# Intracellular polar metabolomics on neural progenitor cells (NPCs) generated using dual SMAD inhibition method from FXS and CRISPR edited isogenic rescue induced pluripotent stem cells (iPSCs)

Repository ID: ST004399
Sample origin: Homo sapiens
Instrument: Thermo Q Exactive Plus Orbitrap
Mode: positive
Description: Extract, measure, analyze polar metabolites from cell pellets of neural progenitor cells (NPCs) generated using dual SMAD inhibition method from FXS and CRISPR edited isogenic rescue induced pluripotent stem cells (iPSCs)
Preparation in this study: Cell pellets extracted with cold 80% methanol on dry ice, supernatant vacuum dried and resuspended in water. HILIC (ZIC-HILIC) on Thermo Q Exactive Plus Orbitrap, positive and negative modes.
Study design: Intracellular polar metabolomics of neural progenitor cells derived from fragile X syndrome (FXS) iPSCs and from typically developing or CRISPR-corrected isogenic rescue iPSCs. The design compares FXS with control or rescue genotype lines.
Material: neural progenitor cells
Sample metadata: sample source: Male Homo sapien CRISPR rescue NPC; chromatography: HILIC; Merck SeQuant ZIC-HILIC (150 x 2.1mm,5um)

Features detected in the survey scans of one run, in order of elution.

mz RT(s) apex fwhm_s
142.050 260 1.6e5 34
153.066 260 1.4e5 155
207.017 260 1.2e5 148
180.102 260 1.1e5 30
154.050 260 8.3e4 49
160.061 260 8.2e4 56
281.116 260 7.9e4 39
135.055 260 7.0e4 11
230.102 260 6.6e4 6
169.133 260 6.5e4 17
226.107 260 5.7e4 11
126.103 262 4.6e5 96
153.102 262 2.1e5 118
185.092 262 2.0e5 251
372.318 262 1.3e5 178
368.424 262 1.0e5 156
260.071 262 9.9e4 19
139.098 262 9.1e4 47
400.243 262 8.9e4 23
248.170 262 8.8e4 100
200.237 262 8.6e4 159
161.071 262 8.2e4 100
193.108 262 8.2e4 17
251.069 262 7.9e4 17
126.066 263 1.5e5 42
220.221 263 1.0e5 9
184.108 263 9.5e4 103
244.097 263 9.2e4 20
89.071 263 8.9e4 109
257.149 263 8.2e4 63
550.628 263 7.6e4 13
164.056 263 6.6e4 7
279.093 264 1.5e5 176
182.092 264 1.1e5 56
421.172 264 7.5e4 14
232.082 264 5.7e4 13
732.551 264 5.2e4 14
112.087 266 6.1e5 183
105.111 266 4.3e5 146
221.115 266 3.6e5 20
369.149 266 9.2e4 23
365.206 266 8.9e4 149
221.092 266 8.6e4 29
165.066 266 8.3e4 64
157.045 266 7.7e4 40
171.153 266 5.9e4 7
127.087 267 5.9e5 42
134.117 267 2.5e5 17
101.071 267 1.7e5 133
98.023 267 1.4e5 21
94.065 267 1.3e5 143
461.196 267 1.2e5 16
72.045 267 1.1e5 31
127.050 267 8.4e4 42
167.118 267 8.3e4 43
243.097 267 7.9e4 21
147.055 267 7.3e4 49
238.118 267 6.9e4 17
160.097 269 2.3e5 29
138.066 269 2.2e5 135
164.092 269 2.0e5 44
324.091 269 2.0e5 20
461.210 269 1.6e5 17
116.034 269 1.6e5 21
156.102 269 1.2e5 23
483.192 269 9.1e4 16
207.124 269 8.4e4 33
148.116 269 7.3e4 34
137.065 270 5.5e5 185
143.154 270 3.4e5 30
167.081 270 2.5e5 152
264.081 270 2.4e5 29
169.072 270 2.2e5 40
170.064 270 1.8e5 40
220.152 270 1.7e5 13
283.113 270 1.4e5 24
298.095 270 1.3e5 23
220.097 270 1.2e5 20
119.083 270 1.1e5 100
267.077 270 1.1e5 20
220.040 270 1.0e5 80
182.048 270 1.0e5 26
190.050 270 9.6e4 89
248.113 270 7.3e4 30
505.174 270 6.9e4 20
108.081 270 6.8e4 57
386.237 270 6.6e4 17
176.037 270 6.0e4 19
181.108 270 5.5e4 27
220.126 272 5.2e5 20
130.123 272 3.5e5 117
220.103 272 2.5e5 19
199.107 272 1.9e5 185
137.082 272 1.5e5 118
220.085 272 1.4e5 14
163.098 272 1.3e5 141
209.092 272 1.2e5 77
151.061 272 1.1e5 176
220.148 272 1.0e5 9
227.102 272 9.4e4 113
164.082 272 7.8e4 92
278.108 272 7.6e4 9
141.066 273 2.0e5 161
99.056 273 1.9e5 186
138.055 273 1.4e5 135
220.139 273 1.2e5 16
244.104 273 1.1e5 20
112.076 273 1.0e5 153
189.113 273 9.9e4 40
220.223 273 8.9e4 14
149.082 273 8.4e4 121
225.123 273 8.2e4 32
177.095 273 6.7e4 56
139.988 273 6.3e4 13
187.144 273 6.1e4 11
169.097 274 2.9e5 196
201.123 274 2.8e5 186
190.107 274 2.3e5 196
174.112 274 1.6e5 26
278.247 274 1.1e5 132
279.159 274 1.0e5 179
305.099 274 8.5e4 19
116.143 274 7.7e4 148
275.075 274 7.5e4 16
410.186 274 6.6e4 11
180.088 274 6.6e4 19
112.095 274 6.3e4 13
73.077 276 5.8e5 123
247.166 276 5.4e5 142
137.059 276 1.9e5 172
229.118 276 1.6e5 85
189.123 276 1.6e5 85
154.097 276 1.5e5 67
257.113 276 9.2e4 172
161.096 276 8.2e4 174
161.128 276 6.7e4 39
194.084 277 6.1e5 82
126.103 277 4.7e5 9
232.040 277 2.9e5 44
210.133 277 2.1e5 17
118.090 277 1.3e5 33
227.085 277 1.3e5 20
206.117 277 9.2e4 100
178.053 277 8.8e4 20
175.108 277 7.2e4 53
263.081 277 6.9e4 10
184.144 277 6.6e4 17
237.086 277 5.1e4 13
131.162 279 1.3e5 179
163.086 279 1.2e5 118
255.243 279 9.6e4 23
275.089 279 8.3e4 17
156.077 279 6.1e4 29
155.081 280 2.2e5 115
133.097 280 1.6e5 106
111.055 282 2.5e5 162
258.169 282 1.8e5 13
166.072 282 1.4e5 19
180.113 282 1.1e5 79
178.114 282 7.4e4 7
215.139 283 2.2e5 23
132.065 283 1.3e5 52
182.081 283 9.9e4 125
86.060 284 5.0e5 79
215.102 286 1.3e5 86
127.050 286 6.9e4 46
75.056 286 6.3e4 39
139.988 286 6.0e4 37
189.160 286 5.3e4 7
115.070 286 5.1e4 10
170.129 287 1.7e5 83
158.117 287 1.1e5 82
235.080 287 1.1e5 63
326.145 287 1.0e5 14
546.487 287 9.0e4 56
196.126 287 7.9e4 13
241.154 289 4.4e5 22
91.055 289 3.1e5 43
149.060 289 2.2e5 14
118.091 289 1.7e5 43
131.049 289 1.5e5 16
119.118 289 1.1e5 56
173.092 289 1.0e5 176
208.133 289 8.9e4 57
122.096 289 7.9e4 37
421.173 289 7.3e4 29
244.063 289 6.9e4 13
206.102 289 6.8e4 33
221.092 289 6.5e4 13
230.102 289 6.3e4 46
91.095 289 6.3e4 37
761.587 289 6.1e4 9
167.101 289 6.0e4 33
180.138 290 6.0e5 52
136.087 290 1.8e5 146
190.086 290 1.7e5 14
167.118 290 1.0e5 52
250.987 290 5.8e4 11
118.065 292 4.2e5 16
70.066 292 3.2e5 95
